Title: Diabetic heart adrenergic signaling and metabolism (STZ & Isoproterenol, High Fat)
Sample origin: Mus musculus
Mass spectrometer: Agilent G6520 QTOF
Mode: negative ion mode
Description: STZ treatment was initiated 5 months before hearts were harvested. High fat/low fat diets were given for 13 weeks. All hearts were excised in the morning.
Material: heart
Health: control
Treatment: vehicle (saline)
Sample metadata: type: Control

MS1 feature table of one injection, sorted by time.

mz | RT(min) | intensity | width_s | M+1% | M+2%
232.990 | 31.03 | 9.2e2 | 30 | - | -
443.115 | 31.06 | 1.4e3 | 17 | - | -
726.515 | 31.06 | 9.4e2 | 7 | - | -
780.501 | 31.06 | 8.2e2 | 8 | - | -
177.035 | 31.06 | 8.0e2 | 37 | - | -
280.225 | 31.09 | 9.9e2 | 48 | - | -
289.049 | 31.09 | 9.7e2 | 13 | - | -
120.030 | 31.11 | 9.0e2 | 8 | - | -
745.486 | 31.11 | 9.0e2 | 11 | - | -
771.499 | 31.13 | 8.7e2 | 30 | - | -
248.963 | 31.14 | 1.2e3 | 24 | - | -
670.551 | 31.14 | 8.9e2 | 17 | - | -
787.505 | 31.16 | 3.6e3 | 78 | - | -
422.215 | 31.16 | 8.1e2 | 25 | - | -
792.544 | 31.18 | 3.5e3 | 164 | - | -
674.463 | 31.18 | 1.7e3 | 97 | - | -
592.341 | 31.18 | 1.0e3 | 140 | 78 | -
289.045 | 31.18 | 9.4e2 | 14 | - | -
838.521 | 31.18 | 9.3e2 | 13 | - | -
819.560 | 31.21 | 3.2e3 | 184 | - | -
706.456 | 31.21 | 8.0e2 | 70 | 41 | -
247.037 | 31.24 | 1.1e3 | 95 | - | -
519.092 | 31.24 | 9.5e2 | 51 | - | -
728.504 | 31.24 | 9.3e2 | 50 | 64 | -
673.458 | 31.26 | 2.8e3 | 139 | - | -
824.518 | 31.26 | 1.4e3 | 81 | - | -
777.491 | 31.28 | 9.0e2 | 14 | - | -
769.506 | 31.31 | 1.6e3 | 67 | - | -
442.119 | 31.31 | 1.1e3 | 35 | - | -
802.527 | 31.34 | 8.5e2 | 26 | - | -
769.500 | 31.36 | 1.5e3 | 8 | - | -
777.495 | 31.36 | 9.3e2 | 12 | - | -
755.453 | 31.36 | 8.7e2 | 8 | - | -
732.504 | 31.39 | 1.5e3 | 11 | 51 | 27
465.112 | 31.39 | 1.2e3 | 4 | 50 | -
657.555 | 31.39 | 9.5e2 | 123 | - | -
232.991 | 31.39 | 9.1e2 | 11 | - | -
198.945 | 31.41 | 1.1e3 | 41 | - | -
849.522 | 31.43 | 2.0e3 | 150 | - | -
211.070 | 31.43 | 1.5e3 | 161 | - | -
316.867 | 31.43 | 8.8e2 | 96 | - | -
732.510 | 31.44 | 1.6e3 | 61 | 46 | -
759.542 | 31.44 | 1.4e3 | 119 | - | -
744.529 | 31.48 | 1.0e3 | 49 | - | -
914.554 | 31.48 | 9.2e2 | 65 | - | -
848.523 | 31.51 | 3.4e3 | 186 | - | -
1121.985 | 31.51 | 1.0e3 | 247 | - | -
227.190 | 31.53 | 9.6e2 | 81 | - | -
850.525 | 31.54 | 8.0e2 | 73 | - | -
768.506 | 31.56 | 3.3e3 | 132 | - | -
875.538 | 31.56 | 9.4e2 | 96 | - | -
755.464 | 31.58 | 8.7e2 | 16 | - | -
913.551 | 31.59 | 1.4e3 | 81 | - | -
289.047 | 31.59 | 1.0e3 | 15 | - | -
327.220 | 31.61 | 1.7e3 | 119 | - | -
796.524 | 31.63 | 3.2e3 | 135 | 42 | -
1112.952 | 31.64 | 1.2e3 | 233 | - | -
603.940 | 31.64 | 1.2e3 | 215 | - | -
407.141 | 31.68 | 1.2e3 | 47 | - | -
406.143 | 31.69 | 2.5e3 | 212 | - | -
770.506 | 31.69 | 1.6e3 | 134 | - | -
732.499 | 31.73 | 1.4e3 | 8 | - | -
275.094 | 31.73 | 8.6e2 | 53 | - | -
873.564 | 31.73 | 8.3e2 | 37 | - | -
1023.328 | 31.74 | 1.4e3 | 68 | - | -
825.522 | 31.74 | 8.0e2 | 45 | - | -
804.450 | 31.76 | 2.2e3 | 79 | - | -
830.467 | 31.84 | 1.7e3 | 73 | - | -
1024.333 | 31.84 | 1.1e3 | 80 | - | -
780.525 | 31.84 | 8.5e2 | 8 | - | -
758.543 | 31.86 | 2.3e3 | 135 | - | -
1025.328 | 31.86 | 1.2e3 | 64 | 63 | -
282.240 | 31.89 | 8.6e2 | 82 | - | -
831.472 | 31.89 | 8.5e2 | 89 | - | -
465.109 | 31.92 | 1.2e3 | 30 | 39 | -
120.031 | 31.92 | 9.2e2 | 48 | - | -
773.750 | 31.94 | 8.5e2 | 12 | - | -
823.545 | 31.94 | 8.2e2 | 19 | - | -
804.457 | 31.96 | 1.4e3 | 25 | - | -
751.503 | 32.01 | 8.0e2 | 13 | - | -
284.255 | 32.02 | 1.0e3 | 48 | - | -
769.506 | 32.06 | 1.6e3 | 28 | - | -
593.549 | 32.06 | 9.5e2 | 129 | - | -
233.035 | 32.06 | 8.8e2 | 15 | - | -
701.483 | 32.07 | 8.8e2 | 42 | - | -
285.087 | 32.09 | 1.3e3 | 117 | - | -
745.454 | 32.09 | 1.0e3 | 16 | - | -
732.502 | 32.12 | 1.5e3 | 28 | - | -
700.481 | 32.16 | 1.8e3 | 151 | - | -
813.523 | 32.17 | 1.5e3 | 10 | - | -
116.957 | 32.17 | 1.1e3 | 49 | - | -
198.946 | 32.17 | 9.3e2 | 14 | - | -
407.145 | 32.21 | 1.0e3 | 9 | - | -
744.526 | 32.22 | 1.2e3 | 70 | - | -
732.494 | 32.22 | 1.2e3 | 17 | - | -
873.561 | 32.22 | 9.8e2 | 33 | - | -
755.456 | 32.22 | 9.8e2 | 9 | 55 | -
285.089 | 32.24 | 9.7e2 | 9 | - | -
670.556 | 32.24 | 9.4e2 | 55 | - | -
208.061 | 32.27 | 9.5e2 | 75 | - | -
715.487 | 32.29 | 3.4e3 | 53 | 31 | 12
248.962 | 32.29 | 1.4e3 | 97 | - | -
592.845 | 32.31 | 9.0e2 | 56 | - | -
253.206 | 32.31 | 8.6e2 | 67 | - | -
755.464 | 32.32 | 1.3e3 | 82 | - | -
849.531 | 32.32 | 1.2e3 | 32 | - | -
257.913 | 32.32 | 8.3e2 | 57 | - | -
741.501 | 32.34 | 3.2e3 | 52 | - | -
724.481 | 32.34 | 1.2e3 | 22 | - | -
751.499 | 32.34 | 9.4e2 | 15 | - | -
738.469 | 32.36 | 9.1e2 | 19 | 50 | -
670.560 | 32.37 | 9.8e2 | 13 | - | -
303.221 | 32.37 | 8.0e2 | 105 | - | -
779.512 | 32.39 | 9.8e2 | 14 | - | -
658.546 | 32.39 | 8.6e2 | 72 | - | -
840.543 | 32.42 | 2.0e3 | 120 | - | -
289.046 | 32.42 | 9.5e2 | 29 | - | -
778.510 | 32.44 | 2.3e3 | 64 | - | -
256.225 | 32.44 | 1.4e3 | 233 | - | -
726.518 | 32.45 | 1.6e3 | 53 | - | -
233.028 | 32.45 | 9.6e2 | 9 | - | -
695.439 | 32.45 | 9.4e2 | 121 | 44 | -
784.550 | 32.45 | 8.1e2 | 30 | - | -
814.513 | 32.49 | 8.3e2 | 60 | 52 | -
674.462 | 32.50 | 1.1e3 | 29 | - | -
779.520 | 32.50 | 8.8e2 | 12 | - | -
834.499 | 32.52 | 1.0e3 | 8 | - | -
789.510 | 32.52 | 9.3e2 | 42 | - | -
841.548 | 32.55 | 1.0e3 | 103 | - | -
864.548 | 32.59 | 1.2e3 | 9 | - | -
742.505 | 32.59 | 8.9e2 | 25 | - | -
658.550 | 32.59 | 8.1e2 | 11 | - | -
809.554 | 32.60 | 1.7e3 | 48 | - | -
465.109 | 32.60 | 1.1e3 | 13 | - | -
701.489 | 32.60 | 8.0e2 | 17 | - | -
758.536 | 32.62 | 1.8e3 | 9 | - | -
779.510 | 32.62 | 9.4e2 | 10 | - | -
280.227 | 32.64 | 1.0e3 | 12 | - | -
233.033 | 32.64 | 9.2e2 | 28 | - | -
785.549 | 32.64 | 8.1e2 | 12 | - | -
247.036 | 32.65 | 1.3e3 | 25 | - | -
798.505 | 32.65 | 1.1e3 | 42 | - | -
232.991 | 32.65 | 9.3e2 | 36 | - | -
897.576 | 32.69 | 1.9e3 | 106 | 37 | -
682.563 | 32.69 | 9.3e2 | 60 | - | -
177.033 | 32.69 | 8.7e2 | 60 | - | -
380.962 | 32.70 | 8.5e2 | 51 | - | -
802.520 | 32.72 | 1.2e3 | 55 | 44 | -
814.524 | 32.72 | 9.1e2 | 21 | - | -
797.518 | 32.72 | 8.7e2 | 23 | - | -
479.159 | 32.72 | 8.6e2 | 76 | - | -
814.513 | 32.74 | 9.6e2 | 10 | - | -
684.572 | 32.74 | 8.2e2 | 31 | - | -
751.503 | 32.75 | 1.1e3 | 53 | - | -
781.477 | 32.77 | 1.2e3 | 51 | - | -
519.091 | 32.77 | 9.6e2 | 34 | - | -
138.934 | 32.77 | 8.6e2 | 38 | - | -
872.562 | 32.79 | 3.5e3 | 119 | 39 | -
895.588 | 32.82 | 1.7e3 | 55 | - | -
779.520 | 32.82 | 9.2e2 | 19 | - | -
813.519 | 32.85 | 2.5e3 | 106 | 44 | -
837.520 | 32.85 | 2.1e3 | 104 | - | -
808.553 | 32.89 | 2.7e3 | 105 | - | -
849.553 | 32.89 | 1.2e3 | 25 | 42 | -
785.556 | 32.89 | 9.4e2 | 15 | - | -
282.240 | 32.89 | 8.6e2 | 33 | - | -
728.514 | 32.89 | 8.3e2 | 59 | - | -
888.537 | 32.90 | 8.2e2 | 30 | - | -
198.945 | 32.92 | 1.2e3 | 55 | - | -
465.113 | 32.92 | 1.1e3 | 8 | - | -
612.492 | 32.94 | 1.2e3 | 101 | - | -
247.037 | 32.94 | 1.2e3 | 15 | - | -
750.504 | 32.99 | 3.5e3 | 104 | - | -
275.095 | 32.99 | 8.8e2 | 57 | - | -
727.509 | 33.02 | 1.2e3 | 22 | - | -
325.018 | 33.02 | 9.1e2 | 42 | - | -
836.517 | 33.03 | 2.9e3 | 109 | - | -
391.272 | 33.03 | 8.6e2 | 60 | - | -
684.567 | 33.05 | 8.1e2 | 14 | - | -
873.570 | 33.08 | 1.2e3 | 14 | - | -
701.481 | 33.08 | 8.0e2 | 10 | - | -
758.509 | 33.12 | 8.7e2 | 9 | - | -
233.033 | 33.17 | 9.7e2 | 46 | - | -
849.565 | 33.18 | 1.1e3 | 52 | - | -
711.917 | 33.18 | 9.0e2 | 82 | - | -
232.989 | 33.18 | 8.3e2 | 9 | - | -
771.536 | 33.18 | 8.0e2 | 21 | - | -
958.203 | 33.22 | 1.2e3 | 10 | - | -
177.032 | 33.22 | 9.0e2 | 32 | - | -
863.537 | 33.27 | 2.8e3 | 70 | - | -
700.493 | 33.27 | 1.4e3 | 20 | - | -
658.548 | 33.27 | 1.1e3 | 64 | - | -
232.913 | 33.27 | 9.6e2 | 30 | - | -
786.513 | 33.27 | 9.5e2 | 24 | - | -
422.213 | 33.27 | 8.0e2 | 47 | - | -
885.522 | 33.32 | 2.9e3 | 70 | 59 | -
780.528 | 33.32 | 9.1e2 | 13 | - | -
873.576 | 33.33 | 1.2e3 | 18 | - | -
795.540 | 33.33 | 1.1e3 | 9 | - | -
592.346 | 33.35 | 1.0e3 | 20 | - | -
